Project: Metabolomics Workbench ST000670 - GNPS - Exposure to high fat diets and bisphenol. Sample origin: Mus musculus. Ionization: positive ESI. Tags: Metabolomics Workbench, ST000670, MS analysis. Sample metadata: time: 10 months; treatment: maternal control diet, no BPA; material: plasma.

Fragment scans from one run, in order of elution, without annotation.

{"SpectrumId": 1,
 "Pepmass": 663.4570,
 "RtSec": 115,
 "peak_list": {"415.2527": 5, "614.1884": 2, "614.4818": 19, "617.4715": 2, "619.1880": 4, "619.4387": 100, "663.4666": 72}}

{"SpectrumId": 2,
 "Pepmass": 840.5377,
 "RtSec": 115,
 "peak_list": {"614.4858": 8, "619.4388": 36, "663.4657": 100, "840.5444": 44}}

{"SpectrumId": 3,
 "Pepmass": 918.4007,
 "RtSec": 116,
 "peak_list": {"521.1364": 3, "560.2994": 2, "594.1675": 5, "614.4855": 3, "619.4372": 11, "638.1574": 6, "656.1682": 68, "663.4672": 30, "840.5410": 33, "918.4000": 100}}

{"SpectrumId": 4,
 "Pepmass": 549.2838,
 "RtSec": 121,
 "peak_list": {"104.1071": 8, "184.0727": 44, "185.0760": 9, "327.2901": 9, "473.2634": 100, "490.2408": 10, "531.3635": 21, "532.2802": 8, "532.3378": 96, "532.3879": 9}}

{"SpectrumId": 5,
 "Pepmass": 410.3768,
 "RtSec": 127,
 "peak_list": {"59.0626": 27, "251.1998": 3, "299.2705": 3, "307.2986": 8, "317.2787": 9, "335.2943": 69, "352.3217": 100, "352.3515": 5, "369.2142": 9, "410.3734": 37}}

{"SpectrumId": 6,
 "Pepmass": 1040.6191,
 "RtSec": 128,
 "peak_list": {"492.3446": 3, "509.3800": 2, "510.3558": 100, "553.2564": 3, "589.3259": 26, "1040.6213": 17}}

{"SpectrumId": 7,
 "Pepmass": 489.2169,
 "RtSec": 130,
 "peak_list": {"147.0206": 12, "165.0309": 6, "283.1760": 18, "321.0299": 39, "377.0923": 100, "433.1542": 45, "465.3784": 8, "482.3647": 5, "482.4070": 30, "489.2175": 59}}

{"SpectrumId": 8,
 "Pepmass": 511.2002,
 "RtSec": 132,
 "peak_list": {"184.0737": 5, "399.3056": 3, "443.3342": 81, "455.1368": 26, "493.3468": 2, "511.1992": 100}}

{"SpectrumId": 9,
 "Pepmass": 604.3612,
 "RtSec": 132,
 "peak_list": {"499.2792": 13, "546.3520": 5, "553.2562": 100, "558.3544": 19, "604.3593": 3}}

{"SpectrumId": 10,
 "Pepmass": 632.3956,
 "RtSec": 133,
 "peak_list": {"102.1272": 16, "487.2872": 7, "499.2748": 18, "546.3544": 13, "553.2534": 100, "558.3489": 32, "604.3088": 12, "604.3586": 9, "616.1662": 6, "632.3911": 36}}

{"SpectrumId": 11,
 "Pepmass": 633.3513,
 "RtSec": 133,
 "peak_list": {"102.1265": 7, "546.3549": 11, "553.2552": 46, "557.1605": 6, "558.3490": 12, "571.1795": 7, "573.4176": 29, "591.4258": 12, "616.1750": 100, "633.3511": 12}}

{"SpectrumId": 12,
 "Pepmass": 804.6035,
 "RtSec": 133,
 "peak_list": {"553.2515": 14, "557.1603": 8, "558.3447": 6, "573.4141": 16, "616.1753": 74, "632.3910": 12, "633.1704": 11, "633.3674": 13, "633.4539": 98, "804.6030": 100}}
